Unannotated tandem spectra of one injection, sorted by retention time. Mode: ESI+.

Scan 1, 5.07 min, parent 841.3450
mass: 120.0761 121.0639 125.0580 145.0992 147.0826 150.0643 191.1194 199.1200 202.1021 213.1215 215.1785 251.1793 253.1520 275.1991 279.1743 421.1866 439.7589 481.2163 542.2441 557.2479 567.3194 574.2352 602.2527 661.2809 829.4172 839.3106 839.4387 841.3481
RelativeIntensity: 0.105 0.107 0.102 0.153 0.100 0.069 0.069 0.074 0.079 0.072 0.077 0.097 0.069 0.107 0.146 0.095 0.069 0.120 0.077 0.077 0.084 0.069 0.095 0.069 0.082 0.074 0.069 1.000

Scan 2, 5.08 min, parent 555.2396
mass: 117.0680 121.1007 125.0927 131.0836 133.1006 145.1039 167.1046 173.1304 209.1522 211.1346 227.1245 243.1538 245.1324 281.1678 293.2064 311.1789 395.2024 435.1976 439.2684 495.2130 519.3262 519.3707 537.3400 539.3281 541.3193 553.2225 553.3123 555.2394
RelativeIntensity: 0.129 0.089 0.087 0.099 0.081 0.060 0.066 0.095 0.099 0.089 0.121 0.093 0.076 0.078 0.080 0.068 0.062 0.086 0.068 0.119 0.068 0.060 0.068 0.066 0.066 0.072 0.080 1.000

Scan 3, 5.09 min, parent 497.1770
mass: 111.0803 123.1122 126.1006 128.0595 137.0517 147.0788 164.0818 166.0922 171.1132 197.1219 227.1600 233.1329 260.1596 261.1078 262.1110 281.1278 295.1846 307.1936 309.2040 333.2038 383.2573 392.1463 443.3072 445.3287 463.3481 465.2416 495.2346 497.1785
RelativeIntensity: 0.049 0.051 0.053 0.043 0.043 0.053 0.049 0.051 0.049 0.047 0.086 0.047 0.047 0.191 0.047 0.073 0.114 0.053 0.045 0.069 0.047 0.045 0.061 0.108 0.053 0.045 0.049 1.000

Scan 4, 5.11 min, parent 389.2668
mass: 102.0940 107.0844 111.0816 119.0854 145.1037 147.0868 147.1142 155.0813 156.0831 159.1131 161.1293 165.1266 171.1111 183.1187 209.0429 211.0831 211.1466 231.1725 251.0429 307.2423 325.2503 326.2478 345.0821 353.2433 371.2551 372.2558 373.2589 387.2457
RelativeIntensity: 0.056 0.058 0.114 0.139 0.054 0.060 0.089 0.089 0.056 0.072 0.054 0.056 0.056 0.078 0.056 0.056 0.105 0.067 0.130 0.078 0.566 0.159 0.058 0.123 1.000 0.195 0.089 0.130

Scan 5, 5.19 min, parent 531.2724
mass: 96.0882 103.0566 111.0427 113.1032 119.0843 120.0908 134.0681 139.0116 153.0873 157.1108 191.1442 199.1151 227.0637 243.1064 263.1253 264.1275 287.0188 319.1167 367.1443 370.2289 397.1977 398.2093 411.1783 479.3487 511.2938 529.2856 529.3657 531.2741
RelativeIntensity: 0.083 0.180 0.097 0.083 1.000 0.173 0.097 0.104 0.133 0.108 0.101 0.086 0.090 0.101 0.317 0.133 0.086 0.090 0.086 0.094 0.119 0.086 0.101 0.086 0.090 0.108 0.144 0.223

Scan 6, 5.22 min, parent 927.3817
mass: 105.0684 117.0714 131.0829 143.0832 145.1010 148.0859 169.0968 218.1027 247.1446 267.1257 321.9318 365.2210 503.1107 507.2354 522.2616 567.2496 627.2721 658.9589 678.9757 687.3143 790.9657 807.3210 923.0148 923.4144 924.0086 924.4545 925.0127 927.3878
RelativeIntensity: 0.186 0.124 0.131 0.138 0.110 0.135 0.117 0.131 0.210 0.107 0.103 0.183 0.107 0.224 0.152 0.238 0.421 0.110 0.117 0.172 0.110 0.110 0.317 0.124 0.362 0.172 0.107 1.000

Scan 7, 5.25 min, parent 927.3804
mass: 93.0680 109.0985 129.0687 131.0853 145.1010 209.1377 219.1136 235.1436 238.1327 245.1301 247.1509 305.1869 365.2167 395.2045 417.1810 447.2139 507.2351 531.2700 534.3186 535.2939 566.9749 628.2728 678.9647 739.0355 791.9895 923.0122 924.0201 927.3835
RelativeIntensity: 0.116 0.095 0.132 0.097 0.080 0.090 0.073 0.083 0.078 0.078 0.109 0.166 0.106 0.080 0.106 0.078 0.076 0.080 0.092 0.076 0.095 0.078 0.071 0.073 0.073 0.324 0.225 1.000

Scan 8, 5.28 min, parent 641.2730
mass: 107.0820 109.0965 117.0678 120.0880 123.0804 129.0671 130.0788 133.0977 141.0890 143.0842 145.0970 157.0976 163.1104 175.1496 185.1176 202.0823 227.1249 229.0949 261.1052 319.1823 335.2147 371.1627 455.2907 483.1736 637.3086 639.2728 639.3330 641.2774
RelativeIntensity: 0.086 0.066 0.099 0.066 0.102 0.099 0.076 0.092 0.069 0.081 0.089 0.145 0.066 0.069 0.074 0.066 0.097 0.069 0.066 0.086 0.120 0.066 0.076 0.069 0.076 0.069 0.117 1.000

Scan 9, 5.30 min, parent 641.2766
mass: 107.0856 117.0707 128.0601 142.0755 153.0897 157.0982 185.0907 195.0811 199.1393 226.0926 259.1696 282.2753 283.2799 300.2884 301.2888 330.3010 331.1906 362.1555 365.1317 405.2183 450.3029 488.3134 623.3589 625.3948 637.3181 638.3103 639.3353 641.2766
RelativeIntensity: 0.079 0.088 0.085 0.091 0.118 0.112 0.079 0.076 0.139 0.076 0.115 0.242 0.127 0.381 0.103 0.085 0.130 0.097 0.085 0.094 0.082 0.085 0.079 0.094 0.115 0.142 0.157 1.000

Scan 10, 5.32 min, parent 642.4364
mass: 120.0771 121.0970 123.0768 129.0699 132.0887 157.0982 173.1268 201.0773 211.1996 235.1620 252.2705 282.2754 283.2805 284.2806 300.2870 301.2920 315.1122 329.1626 331.1869 365.1356 365.2206 512.3257 611.3452 625.3587 639.2748 639.3255 640.2810 640.3475
RelativeIntensity: 0.084 0.119 0.108 0.073 0.076 0.100 0.078 0.084 0.111 0.100 0.076 1.000 0.265 0.097 0.997 0.162 0.086 0.089 0.257 0.138 0.076 0.146 0.089 0.111 0.089 0.119 0.081 0.078

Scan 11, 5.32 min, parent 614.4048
mass: 95.0839 120.0880 123.0759 123.1134 133.0983 141.0961 147.0811 165.0867 197.0939 227.0112 252.2652 264.2667 282.2766 283.2829 300.2864 301.2924 302.2895 349.2198 373.1685 409.2463 441.2513 579.3229 579.3915 596.3743 597.3424 611.2863 611.3475 612.3405
RelativeIntensity: 0.075 0.075 0.171 0.081 0.135 0.075 0.078 0.081 0.078 0.084 0.108 0.114 1.000 0.216 0.868 0.174 0.135 0.078 0.078 0.078 0.111 0.084 0.102 0.084 0.156 0.087 0.081 0.296

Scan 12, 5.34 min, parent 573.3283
mass: 107.0844 213.1082 227.1256 228.1270 245.1314 261.1086 318.1760 335.2111 337.1038 338.1050 365.1302 367.2107 373.2215 385.2211 387.2306 397.2225 401.2115 415.2311 416.2306 517.3558 519.3315 537.3018 538.3356 555.3178 556.3093 557.3332 558.3311 571.3210
RelativeIntensity: 0.179 0.149 0.600 0.272 0.285 0.468 0.132 0.166 1.000 0.217 0.255 0.132 0.153 0.315 0.166 0.208 0.128 0.166 0.128 0.145 0.162 0.145 0.140 0.468 0.217 0.221 0.183 0.166

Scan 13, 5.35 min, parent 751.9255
mass: 120.0782 212.0892 213.0865 228.1289 229.1149 231.0954 244.0932 246.1439 298.1745 316.1863 326.1662 327.1734 333.1982 341.2163 344.1813 345.1825 357.1729 359.2292 360.2335 457.2655 458.2674 575.2798 743.4128 743.9205 744.4080 749.4702 750.4091 751.9269
RelativeIntensity: 0.110 0.119 0.222 0.175 0.148 0.129 0.134 0.273 0.150 0.098 0.096 0.093 0.093 0.082 0.437 0.103 0.129 0.242 0.103 0.167 0.091 0.122 0.117 0.127 0.107 0.098 0.091 1.000

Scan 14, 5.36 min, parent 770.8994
mass: 195.1366 227.1240 227.1819 231.0902 275.1363 295.2310 316.2005 337.0969 349.1380 478.7390 516.2166 535.2392 576.8487 578.3012 582.2667 591.7803 600.3260 611.8499 695.2998 705.8536 714.3530 714.8602 716.8502 762.4208 762.8961 767.4735 769.3480 770.8983
RelativeIntensity: 0.085 0.143 0.099 0.109 0.085 0.092 0.112 0.112 0.085 0.085 0.095 0.099 0.095 0.092 0.085 0.190 0.146 0.102 0.095 0.143 0.160 0.279 0.088 0.092 0.112 0.112 0.122 1.000

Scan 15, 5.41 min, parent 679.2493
mass: 94.9321 105.0304 106.0734 109.0612 121.1011 165.1199 184.1047 211.1495 223.0892 227.8358 243.1156 257.1476 269.1443 315.1299 323.1960 337.1027 338.1063 343.2233 365.1351 365.2335 366.1393 367.1401 436.2263 519.2342 522.2942 643.3693 661.3262 677.3746
RelativeIntensity: 0.025 0.023 0.026 0.021 0.023 0.026 0.023 0.025 0.031 0.024 0.028 0.022 0.023 0.027 0.023 0.517 0.121 0.026 1.000 0.023 0.297 0.032 0.027 0.025 0.049 0.024 0.025 0.053

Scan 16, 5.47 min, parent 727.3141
mass: 117.0765 119.0798 120.0793 128.0624 131.0821 141.0715 145.0952 155.0820 225.1656 227.1610 241.1047 256.1474 261.0486 267.1713 277.1815 286.1914 335.1896 337.1069 427.3112 482.2299 565.3416 566.7606 591.2728 646.7136 724.3727 724.4613 725.3885 727.3138
RelativeIntensity: 0.074 0.069 0.083 0.071 0.120 0.069 0.094 0.103 0.100 0.074 0.069 0.080 0.071 0.080 0.069 0.071 0.069 0.140 0.071 0.069 0.071 0.080 0.074 0.071 0.083 0.080 0.120 1.000

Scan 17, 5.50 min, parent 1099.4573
mass: 105.0670 117.0706 129.0694 145.1001 193.1036 207.1160 221.1326 231.1169 258.1455 357.2173 417.2411 471.2085 477.2593 679.3187 739.3331 740.3218 799.3454 859.3753 860.3679 861.3814 919.4066 920.3969 979.4174 980.4224 1039.4348 1095.5098 1096.5082 1099.4573
RelativeIntensity: 0.135 0.124 0.092 0.083 0.099 0.119 0.133 0.110 0.083 0.096 0.106 0.092 0.124 0.156 0.103 0.138 0.250 0.124 0.131 0.094 0.101 0.126 0.092 0.117 0.078 0.163 0.112 1.000

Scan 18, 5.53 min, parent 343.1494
mass: 105.0327 106.0359 127.1118 145.0627 151.1109 154.9303 158.9877 163.0739 164.0782 171.0975 180.1845 190.9737 193.0896 193.1205 203.1860 215.0647 225.1488 229.1581 235.1651 270.0975 271.0623 291.1941 292.1932 298.2346 308.2677 309.1976 324.1224 341.1306
RelativeIntensity: 0.360 0.094 0.056 0.054 0.047 0.045 0.047 1.000 0.126 0.058 0.047 0.045 0.047 0.231 0.049 0.051 0.047 0.049 0.049 0.058 0.054 0.328 0.066 0.047 0.049 0.071 0.047 0.071

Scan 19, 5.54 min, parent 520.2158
mass: 99.0436 105.0319 105.0643 121.0989 137.0913 149.0579 150.0607 163.0742 166.1000 193.0834 214.9918 220.0941 221.1138 233.0752 251.1225 293.0991 306.1385 330.1852 337.1254 337.2755 364.2166 368.1809 406.2714 469.3354 487.3592 503.3296 507.9878 517.3260
RelativeIntensity: 0.094 0.502 0.094 0.102 0.153 1.000 0.161 0.165 0.094 0.361 0.118 0.098 0.098 0.133 0.094 0.639 0.094 0.102 0.235 0.110 0.098 0.098 0.125 0.141 0.169 0.149 0.098 0.118

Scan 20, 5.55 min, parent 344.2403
mass: 105.0325 107.0874 109.0217 110.1039 112.1220 117.0722 123.0456 151.0742 163.0737 163.1052 164.0777 164.1505 165.0853 169.1242 171.0992 187.1465 193.1202 194.1270 195.0937 201.1224 217.0724 235.2077 237.1694 291.1911 292.2035 305.1792 309.2008 341.3582
RelativeIntensity: 0.500 0.050 0.057 0.052 0.052 0.048 0.061 0.050 1.000 0.054 0.179 0.052 0.052 0.068 0.093 0.048 0.443 0.091 0.052 0.054 0.059 0.054 0.050 0.287 0.086 0.050 0.077 0.052

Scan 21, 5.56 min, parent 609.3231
mass: 95.0405 95.0793 123.0385 125.0979 187.1058 191.1358 201.1140 221.0804 242.1524 257.1188 267.1563 279.1910 283.1595 293.1714 313.1709 333.1870 337.1122 339.0993 339.2513 365.1367 439.1169 452.2497 455.1972 475.2220 571.3257 573.3492 607.3514 609.3226
RelativeIntensity: 0.071 0.074 0.080 0.074 0.074 0.074 0.077 0.080 0.071 0.080 0.091 0.071 0.071 0.074 0.094 0.074 0.089 0.089 0.109 0.221 0.094 0.071 0.074 0.074 0.094 0.097 0.177 1.000

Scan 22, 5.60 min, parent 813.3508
mass: 91.0554 111.0790 117.0658 119.0835 128.0594 135.1121 138.1338 142.0636 163.0621 167.0827 173.1320 195.1162 199.1143 199.1536 211.1495 251.1760 305.1653 312.2124 364.1104 373.2262 393.2000 451.9623 453.2219 650.8661 732.3519 808.8869 811.4996 813.3547
RelativeIntensity: 0.045 0.052 0.067 0.068 0.045 0.045 0.047 0.047 0.050 0.052 0.054 0.047 0.047 0.049 0.049 0.153 0.045 0.045 0.050 0.077 0.047 0.050 0.050 0.050 0.052 0.049 0.054 1.000

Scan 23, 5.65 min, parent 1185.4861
mass: 143.0678 143.0881 229.1010 231.1156 383.2271 485.2517 503.2725 504.2801 705.3179 706.3195 766.3628 825.3645 826.3541 885.3884 886.3912 942.4772 945.4110 946.4164 1005.4275 1006.4247 1007.4200 1065.4514 1066.4390 1067.4222 1125.4697 1126.4955 1181.5421 1185.4945
RelativeIntensity: 0.077 0.100 0.077 0.098 0.077 0.077 0.087 0.080 0.121 0.087 0.075 0.136 0.082 0.077 0.100 0.075 0.098 0.131 0.285 0.152 0.111 0.093 0.159 0.077 0.139 0.111 0.162 1.000

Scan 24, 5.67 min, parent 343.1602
mass: 101.0201 105.0326 111.0447 119.0480 126.0448 142.0748 149.0576 163.0731 164.0791 165.1302 198.9993 200.0778 201.1112 211.1351 249.1416 249.1793 264.0898 265.1603 281.1508 307.2528 310.3009 311.2105 326.2736 327.2548 329.6797 341.1784 341.2262 341.3566
RelativeIntensity: 0.056 0.721 0.059 0.189 0.068 0.065 0.166 1.000 0.172 0.073 0.062 0.059 0.056 0.056 0.065 0.062 0.073 0.059 0.065 0.065 0.059 0.059 0.062 0.059 0.062 0.065 0.096 0.220

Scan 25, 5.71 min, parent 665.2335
mass: 141.1115 143.0860 149.0560 191.1028 241.1232 293.1868 323.1638 337.1027 338.1031 339.6963 346.0578 351.1188 352.1235 353.0675 355.2207 365.1376 365.2000 366.1411 387.2441 405.1861 410.2242 434.2643 439.2704 462.2787 466.1511 662.3459 663.3314 663.3882
RelativeIntensity: 0.041 0.048 0.068 0.062 0.043 0.063 0.045 0.724 0.260 0.046 0.048 1.000 0.250 0.067 0.043 0.089 0.053 0.050 0.041 0.041 0.041 0.041 0.045 0.041 0.041 0.063 0.043 0.070

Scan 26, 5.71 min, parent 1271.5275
mass: 144.0921 175.1127 221.1215 231.1306 299.1761 301.1843 353.1729 391.2321 401.2059 469.2695 589.3278 649.3326 709.3647 791.3678 851.3928 852.3851 911.4003 971.4170 1031.4382 1032.4460 1091.4661 1092.4650 1093.4825 1151.4785 1152.4990 1211.5193 1212.5177 1271.5292
RelativeIntensity: 0.085 0.091 0.094 0.085 0.104 0.098 0.088 0.094 0.091 0.121 0.098 0.101 0.101 0.104 0.088 0.121 0.195 0.274 0.189 0.189 0.182 0.169 0.254 0.316 0.192 0.323 0.205 1.000

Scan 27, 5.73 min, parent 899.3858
mass: 105.0693 117.0704 143.0828 157.0996 167.0852 180.0911 183.1120 189.0909 221.1260 248.1572 277.1927 278.1974 313.2656 337.2186 401.1760 419.2532 479.2326 539.2570 540.2664 596.2967 599.2709 681.4061 779.3344 849.8473 895.4357 896.4322 897.3895 899.3874
RelativeIntensity: 0.084 0.048 0.072 0.048 0.048 0.048 0.057 0.048 0.051 0.050 0.062 0.075 0.073 0.134 0.068 0.051 0.073 0.051 0.064 0.050 0.066 0.068 0.051 0.050 0.068 0.061 0.050 1.000

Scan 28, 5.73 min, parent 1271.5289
mass: 154.0826 201.1218 299.1761 409.2503 410.2484 469.2657 590.3259 649.3445 851.3799 911.4057 912.4072 971.4156 972.4324 1031.4404 1033.4606 1091.4641 1092.4724 1092.6176 1093.4894 1151.4795 1152.5071 1153.4927 1211.5112 1212.5244 1267.5852 1268.5820 1269.6479 1271.5306
RelativeIntensity: 0.091 0.101 0.163 0.101 0.096 0.104 0.093 0.152 0.107 0.195 0.109 0.165 0.101 0.176 0.120 0.320 0.096 0.085 0.115 0.248 0.136 0.147 0.331 0.195 0.112 0.115 0.088 1.000

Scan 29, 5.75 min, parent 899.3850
mass: 107.0855 117.0652 121.1033 131.0865 155.0874 171.1158 181.0937 193.0992 209.1356 223.1307 248.1561 274.1216 277.1929 279.1944 301.1637 351.1769 419.2140 480.2525 519.2795 599.2869 637.8207 655.3527 719.3137 818.4050 819.4010 849.8433 895.4376 899.3884
RelativeIntensity: 0.067 0.086 0.104 0.101 0.109 0.083 0.096 0.098 0.067 0.073 0.106 0.073 0.096 0.067 0.070 0.067 0.070 0.148 0.073 0.075 0.067 0.067 0.075 0.083 0.080 0.093 0.078 1.000

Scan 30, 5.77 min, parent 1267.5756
mass: 305.1724 315.1935 363.1664 382.2099 409.2495 482.8065 484.2186 511.2869 529.2925 589.3084 605.3514 649.3329 650.3262 709.3563 710.3815 769.3904 770.3843 829.4064 830.4038 889.4188 895.2857 923.7536 949.4609 1069.4713 1071.4939 1211.5009 1265.3447 1267.5786
RelativeIntensity: 0.217 0.207 0.245 0.217 0.236 0.207 0.226 0.292 0.274 0.255 0.207 0.330 0.424 0.255 0.264 0.207 0.424 0.698 0.424 0.311 0.255 0.226 0.255 0.349 0.292 0.255 0.207 1.000

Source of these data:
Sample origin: Homo sapiens
MS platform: maXis
This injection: material: skin swab
Data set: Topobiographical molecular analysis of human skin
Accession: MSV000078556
